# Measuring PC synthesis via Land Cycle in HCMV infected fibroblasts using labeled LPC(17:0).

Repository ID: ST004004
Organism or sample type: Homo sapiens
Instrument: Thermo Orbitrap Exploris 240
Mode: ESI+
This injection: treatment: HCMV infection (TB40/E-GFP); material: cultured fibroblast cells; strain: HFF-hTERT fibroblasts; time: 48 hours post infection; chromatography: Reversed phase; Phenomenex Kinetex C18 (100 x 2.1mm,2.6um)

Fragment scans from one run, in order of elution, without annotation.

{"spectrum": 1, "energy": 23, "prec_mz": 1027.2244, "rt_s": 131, "peakList": [[599.1152, 100], [451.1003, 22], [600.1190, 22], [643.1429, 10], [165.8387, 7], [601.1237, 7], [167.8917, 7], [135.9278, 6], [296.8600, 6], [526.8572, 6], [312.2809, 6]]}

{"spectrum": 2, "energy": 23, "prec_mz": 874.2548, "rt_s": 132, "peakList": [[857.2284, 100], [858.2289, 6], [237.0762, 5], [193.0496, 5], [813.2003, 4], [599.1165, 3], [429.1180, 3]]}

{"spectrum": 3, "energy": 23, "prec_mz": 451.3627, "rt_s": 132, "peakList": [[451.0998, 100]]}

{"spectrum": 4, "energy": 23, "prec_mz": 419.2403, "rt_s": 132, "peakList": [[419.2400, 100]]}

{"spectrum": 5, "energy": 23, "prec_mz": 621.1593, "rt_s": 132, "peakList": [[621.1592, 100], [577.1337, 13], [193.0495, 9], [149.0233, 2], [237.0756, 2]]}

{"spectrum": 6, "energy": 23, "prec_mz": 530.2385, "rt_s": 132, "peakList": [[498.9344, 100], [87.9675, 69], [95.9938, 64], [203.9089, 64], [383.8911, 62], [200.9215, 60], [105.9955, 58], [227.0968, 57]]}

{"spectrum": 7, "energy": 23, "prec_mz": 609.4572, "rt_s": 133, "peakList": [[355.0699, 100], [239.0944, 9], [415.0355, 8], [489.0565, 8], [221.0845, 6], [299.0618, 6], [577.1282, 5], [281.0503, 5], [306.1877, 4], [87.0440, 4], [316.3192, 4], [211.9160, 4], [92.0385, 4], [169.9277, 3]]}

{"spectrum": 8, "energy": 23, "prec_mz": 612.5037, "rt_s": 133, "peakList": [[357.0677, 100], [355.0699, 72], [356.0706, 62], [299.0623, 18], [221.0843, 18], [239.0948, 14], [491.0507, 13], [262.9895, 12], [86.1089, 10], [270.1441, 9]]}

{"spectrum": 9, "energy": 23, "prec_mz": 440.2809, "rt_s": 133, "peakList": [[311.1296, 100], [440.2801, 11], [425.9508, 3], [149.0599, 3], [202.0656, 2]]}

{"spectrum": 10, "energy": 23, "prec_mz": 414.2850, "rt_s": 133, "peakList": [[78.9210, 100], [139.1351, 93], [278.2298, 92], [344.9749, 86], [198.0744, 86], [192.1971, 82], [352.0397, 82], [57.0716, 78]]}

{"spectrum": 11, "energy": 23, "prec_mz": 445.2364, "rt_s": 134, "peakList": [[445.2367, 100], [359.0284, 2]]}

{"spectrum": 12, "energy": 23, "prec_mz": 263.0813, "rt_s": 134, "peakList": [[263.0813, 100], [248.9552, 1]]}

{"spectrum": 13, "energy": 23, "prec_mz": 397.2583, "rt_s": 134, "peakList": [[382.9032, 100], [54.9078, 77], [158.9128, 73], [316.3688, 72], [83.0961, 67], [251.9352, 63]]}

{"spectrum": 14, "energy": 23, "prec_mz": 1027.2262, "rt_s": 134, "peakList": [[599.1157, 100], [600.1174, 55], [451.1016, 17], [452.1040, 13], [644.1480, 12], [856.7610, 10], [643.1392, 9], [407.0759, 9], [143.9767, 9], [359.2256, 9], [394.1805, 8], [360.1859, 8], [431.2086, 7]]}

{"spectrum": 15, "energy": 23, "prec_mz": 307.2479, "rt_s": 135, "peakList": [[292.9981, 100], [80.9478, 29], [87.9698, 23], [194.0204, 21], [150.0658, 20], [53.0009, 20], [73.0673, 19]]}

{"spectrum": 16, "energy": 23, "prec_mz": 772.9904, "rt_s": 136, "peakList": [[599.1151, 100], [80.9480, 19], [643.1399, 15], [728.0701, 10], [707.6580, 9], [357.2673, 8], [555.0845, 8], [246.9737, 7], [534.9639, 7], [128.9577, 6]]}

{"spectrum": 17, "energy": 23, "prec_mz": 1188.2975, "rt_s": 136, "peakList": [[599.1161, 100], [193.0496, 39], [577.1343, 38], [385.0920, 37], [769.1760, 35], [1153.2600, 34], [621.1595, 34], [600.1178, 32], [429.1182, 25], [961.2184, 24], [237.0758, 24], [813.2020, 19], [1005.2488, 16], [599.1711, 10], [202.0888, 10], [643.1450, 8], [407.0737, 7], [601.1193, 7], [215.8743, 7], [366.8811, 6], [171.0005, 6], [165.8646, 6]]}

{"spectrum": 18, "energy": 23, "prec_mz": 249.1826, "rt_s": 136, "peakList": [[249.1826, 100], [71.0959, 1], [81.9747, 1]]}

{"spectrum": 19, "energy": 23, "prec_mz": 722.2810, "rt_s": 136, "peakList": [[102.1280, 100], [600.1188, 86], [557.0151, 32], [602.3913, 32], [483.3835, 31], [183.0729, 28]]}

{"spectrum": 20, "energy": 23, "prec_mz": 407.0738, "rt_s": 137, "peakList": [[407.0734, 100]]}

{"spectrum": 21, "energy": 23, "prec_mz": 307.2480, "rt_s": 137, "peakList": [[80.9478, 100], [72.7872, 75], [119.3784, 71], [149.5117, 68], [109.3137, 68], [58.2484, 66], [62.6830, 65], [143.8883, 65], [61.5191, 64], [78.3541, 64], [75.4184, 61], [64.2659, 61], [56.9797, 59], [68.5623, 57]]}

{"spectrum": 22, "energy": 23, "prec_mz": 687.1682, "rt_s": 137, "peakList": [[687.1678, 100], [432.0856, 3], [431.0866, 3], [430.0889, 2], [342.2285, 1], [356.0729, 1], [429.0883, 1], [185.8394, 1], [158.0488, 1], [112.1209, 1], [646.5626, 1], [232.0497, 1], [73.0571, 1], [482.5290, 1], [107.9013, 1], [86.8834, 1]]}

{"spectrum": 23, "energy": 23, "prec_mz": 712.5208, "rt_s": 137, "peakList": [[600.1188, 100], [599.1163, 71], [601.1234, 35], [129.0001, 22], [158.0714, 18], [637.1935, 18], [314.3448, 18], [192.0607, 17], [607.9214, 16], [87.0308, 16]]}

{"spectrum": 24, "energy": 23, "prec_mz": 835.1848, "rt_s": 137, "peakList": [[599.1153, 100], [835.1830, 95], [355.0695, 25], [600.1158, 20], [258.8187, 16], [258.8347, 16], [451.1009, 12], [288.1674, 10], [308.0712, 10], [356.4079, 9], [335.9159, 9], [691.3469, 9], [245.8443, 8], [271.0956, 8]]}

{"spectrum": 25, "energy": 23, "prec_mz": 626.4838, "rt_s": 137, "peakList": [[270.2643, 100], [457.4423, 97], [81.9414, 95], [429.1582, 93], [90.0808, 92], [84.8703, 87]]}

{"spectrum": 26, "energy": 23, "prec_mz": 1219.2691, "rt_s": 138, "peakList": [[599.1153, 100], [643.1416, 61], [600.1183, 19], [644.1518, 3], [1078.8557, 3], [199.9937, 2], [191.8740, 2], [138.0478, 2], [179.1910, 2], [1187.8348, 2], [737.4570, 2]]}

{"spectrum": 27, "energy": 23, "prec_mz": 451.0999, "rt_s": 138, "peakList": [[451.0994, 100]]}

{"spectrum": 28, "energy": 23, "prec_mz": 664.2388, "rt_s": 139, "peakList": [[577.1323, 100], [193.0500, 55], [621.1603, 53], [202.0888, 34], [237.0747, 25], [99.8579, 24], [322.9667, 20], [538.8026, 19], [208.9472, 18]]}

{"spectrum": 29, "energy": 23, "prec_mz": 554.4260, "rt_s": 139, "peakList": [[546.8079, 100], [200.9148, 85], [101.9995, 84], [100.9493, 72]]}

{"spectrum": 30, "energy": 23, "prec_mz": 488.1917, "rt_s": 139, "peakList": [[202.0887, 100], [80.9501, 73], [223.1687, 54]]}

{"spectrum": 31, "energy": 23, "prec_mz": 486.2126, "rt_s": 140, "peakList": [[155.8332, 100], [266.2117, 98], [194.0631, 87]]}

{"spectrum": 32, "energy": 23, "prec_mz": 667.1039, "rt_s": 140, "peakList": [[599.1152, 100], [90.9766, 23], [579.1398, 18], [73.0647, 7], [600.1183, 7], [584.5330, 6], [623.1703, 6], [152.0381, 6], [193.0492, 6], [194.0529, 5], [133.1509, 5], [113.8413, 5], [552.8258, 5]]}

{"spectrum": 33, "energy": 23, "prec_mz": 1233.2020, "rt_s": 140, "peakList": [[599.1154, 100], [600.1198, 14], [657.0742, 10], [621.1592, 8], [429.1182, 8], [237.0761, 7], [193.0497, 7], [1198.2904, 5], [622.1627, 5], [814.2095, 4], [1006.2488, 4], [385.0926, 4], [1154.2573, 4], [430.1214, 3], [813.2026, 3], [1197.2745, 3], [577.1328, 3], [1005.2468, 2], [601.1201, 2], [1064.9878, 2]]}

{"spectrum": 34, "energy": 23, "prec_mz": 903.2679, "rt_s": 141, "peakList": [[599.1140, 100], [327.1413, 64], [268.8647, 48], [326.8230, 44], [653.8325, 16], [162.0806, 16], [597.8708, 16], [820.5341, 15], [546.2993, 14]]}

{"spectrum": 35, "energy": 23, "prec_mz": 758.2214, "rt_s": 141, "peakList": [[299.0615, 100], [429.0885, 57], [503.1071, 52], [355.0695, 46], [415.0363, 45], [281.0511, 42], [359.0278, 32], [239.0950, 26], [221.0847, 16], [341.0187, 11], [149.0450, 10], [167.0554, 10], [225.0426, 8], [758.2219, 8], [418.4062, 5], [295.1055, 5], [515.1614, 5], [678.5274, 4], [291.2669, 4], [446.3418, 4]]}

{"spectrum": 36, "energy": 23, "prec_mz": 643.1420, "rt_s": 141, "peakList": [[643.1415, 100]]}

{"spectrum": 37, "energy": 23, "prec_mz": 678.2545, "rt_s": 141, "peakList": [[102.1277, 100], [165.0844, 60], [172.2242, 56], [500.6030, 53], [284.2178, 53], [614.2791, 51]]}

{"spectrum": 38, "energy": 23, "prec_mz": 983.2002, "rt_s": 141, "peakList": [[599.1161, 100], [600.1201, 52], [601.1245, 42], [602.1249, 17], [850.3694, 14], [765.6122, 14], [183.2349, 14], [409.0795, 14], [903.3853, 14], [301.0253, 13], [434.2887, 12], [254.1946, 12]]}

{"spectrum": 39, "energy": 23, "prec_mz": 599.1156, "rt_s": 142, "peakList": [[599.1152, 100]]}

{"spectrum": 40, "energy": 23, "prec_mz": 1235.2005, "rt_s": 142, "peakList": [[599.1152, 100], [600.1188, 49], [661.0869, 23], [601.1204, 9], [660.0781, 8], [659.0686, 6], [518.7792, 5], [751.1089, 5], [831.4976, 5], [303.7094, 5], [203.0704, 4]]}

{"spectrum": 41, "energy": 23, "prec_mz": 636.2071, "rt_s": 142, "peakList": [[230.0861, 100], [311.0363, 91], [157.8733, 88], [209.8882, 85], [171.2185, 84], [532.1374, 82]]}

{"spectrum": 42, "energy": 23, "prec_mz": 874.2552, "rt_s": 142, "peakList": [[857.2285, 100], [193.0498, 5], [858.2283, 4], [813.2028, 4], [237.0757, 4], [599.1166, 3], [429.1172, 2]]}

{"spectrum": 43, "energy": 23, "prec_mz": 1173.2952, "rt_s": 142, "peakList": [[599.1167, 100], [600.1207, 28], [842.7359, 7], [747.6589, 7], [820.3691, 7], [419.7249, 7], [593.7656, 7], [373.9188, 7], [1005.8511, 7], [470.1035, 6], [337.9773, 6], [236.1198, 6], [140.9600, 6]]}

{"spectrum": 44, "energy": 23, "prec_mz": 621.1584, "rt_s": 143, "peakList": [[621.1592, 100], [577.1337, 13], [193.0495, 8], [149.0233, 2], [237.0757, 2]]}

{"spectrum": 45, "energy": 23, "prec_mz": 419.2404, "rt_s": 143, "peakList": [[419.2403, 100]]}

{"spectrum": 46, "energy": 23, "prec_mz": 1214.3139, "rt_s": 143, "peakList": [[599.1166, 100], [600.1188, 38], [621.1624, 25], [577.1388, 12], [521.8447, 8], [904.4603, 7], [131.1490, 7]]}

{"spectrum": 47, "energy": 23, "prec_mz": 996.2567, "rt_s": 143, "peakList": [[193.0495, 100], [385.0918, 98], [577.1336, 82], [961.2175, 75], [769.1761, 72], [237.0759, 52], [429.1183, 46], [621.1588, 41], [813.2024, 40], [599.1157, 23], [149.0238, 19], [600.1208, 13], [725.1481, 12], [917.1885, 11], [818.9178, 11], [601.1240, 9], [770.1871, 8], [906.3787, 8], [623.8318, 7], [386.0966, 7], [754.2098, 7], [420.4433, 7]]}

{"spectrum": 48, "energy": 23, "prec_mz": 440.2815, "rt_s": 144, "peakList": [[311.1296, 100], [440.2819, 11], [149.0599, 3], [219.1746, 3], [310.1329, 2]]}

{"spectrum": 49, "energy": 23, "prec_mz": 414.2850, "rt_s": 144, "peakList": [[285.1332, 100], [313.7686, 60], [56.9584, 58], [327.3142, 57]]}

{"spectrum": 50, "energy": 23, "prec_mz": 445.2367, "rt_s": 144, "peakList": [[445.2368, 100], [359.0280, 2], [429.1203, 1], [306.9995, 1], [166.0850, 1], [236.0343, 1], [334.2701, 1], [342.3701, 1], [134.0054, 1], [97.9391, 1]]}

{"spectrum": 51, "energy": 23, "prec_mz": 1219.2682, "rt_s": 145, "peakList": [[599.1149, 100], [644.1457, 89], [643.1417, 64], [645.1475, 51], [600.1184, 43], [601.1227, 19], [279.9898, 8], [439.6853, 8], [301.9658, 7], [492.4062, 7]]}

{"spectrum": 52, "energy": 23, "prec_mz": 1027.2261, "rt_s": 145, "peakList": [[599.1156, 100], [451.1006, 55], [600.1182, 30], [820.9130, 16], [878.8710, 13], [1027.2174, 9], [150.1145, 7], [896.9996, 6], [161.9128, 6], [739.4471, 6], [818.9166, 6], [685.9755, 6], [610.4947, 6], [316.6768, 6], [114.1532, 5], [142.8164, 5], [128.1170, 5]]}

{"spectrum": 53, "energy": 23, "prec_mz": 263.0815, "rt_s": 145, "peakList": [[263.0814, 100], [248.9558, 1]]}

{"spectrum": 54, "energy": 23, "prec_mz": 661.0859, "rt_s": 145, "peakList": [[661.0872, 100], [634.0928, 40], [202.0656, 33], [103.0753, 30], [318.6857, 25], [82.9449, 23], [193.0493, 21], [198.0646, 21], [116.0691, 20], [74.9413, 19]]}

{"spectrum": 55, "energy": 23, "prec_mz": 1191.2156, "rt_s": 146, "peakList": [[599.1176, 100], [600.1192, 36], [277.1046, 12], [601.1220, 11], [127.8303, 11], [436.9123, 10], [452.1351, 10], [997.6841, 10], [382.6830, 10], [935.2398, 9], [785.8224, 9]]}

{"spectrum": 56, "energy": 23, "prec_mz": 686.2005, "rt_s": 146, "peakList": [[431.0857, 100], [429.0884, 51], [430.0904, 41], [359.0283, 29], [357.0677, 29], [361.0262, 22], [221.0843, 20], [355.0701, 19], [360.0295, 18], [686.2039, 18], [601.1221, 14], [356.0711, 14], [107.9667, 13], [239.0953, 12], [92.9993, 7], [113.1232, 7], [494.0108, 6], [91.0982, 6], [577.9996, 6], [73.0467, 5]]}

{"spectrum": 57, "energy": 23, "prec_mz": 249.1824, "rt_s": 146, "peakList": [[249.1827, 100], [150.8454, 1], [135.8377, 1], [183.7938, 1], [208.9252, 1], [178.0725, 1]]}

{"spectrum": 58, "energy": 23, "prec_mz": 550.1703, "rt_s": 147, "peakList": [[533.1442, 100], [62.0109, 8], [255.8983, 8], [199.0701, 7], [390.1899, 7], [211.0977, 7]]}

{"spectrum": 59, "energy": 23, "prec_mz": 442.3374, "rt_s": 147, "peakList": [[312.1320, 100], [313.1360, 98], [400.0558, 97], [85.9474, 75], [390.9966, 70], [181.0309, 67]]}

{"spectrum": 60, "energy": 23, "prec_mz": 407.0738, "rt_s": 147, "peakList": [[407.0736, 100]]}

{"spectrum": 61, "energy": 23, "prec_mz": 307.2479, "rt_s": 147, "peakList": [[123.9100, 100], [256.9600, 81], [56.0074, 80], [74.0233, 72], [162.8692, 72]]}

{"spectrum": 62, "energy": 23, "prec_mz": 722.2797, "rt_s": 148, "peakList": [[600.1195, 100], [599.1180, 19], [337.8836, 16], [127.1544, 14], [472.9685, 14], [207.0648, 14], [674.4006, 14], [590.7988, 13], [639.6075, 13]]}

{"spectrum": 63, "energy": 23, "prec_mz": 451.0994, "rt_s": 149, "peakList": [[451.0997, 100], [55.9668, 1]]}
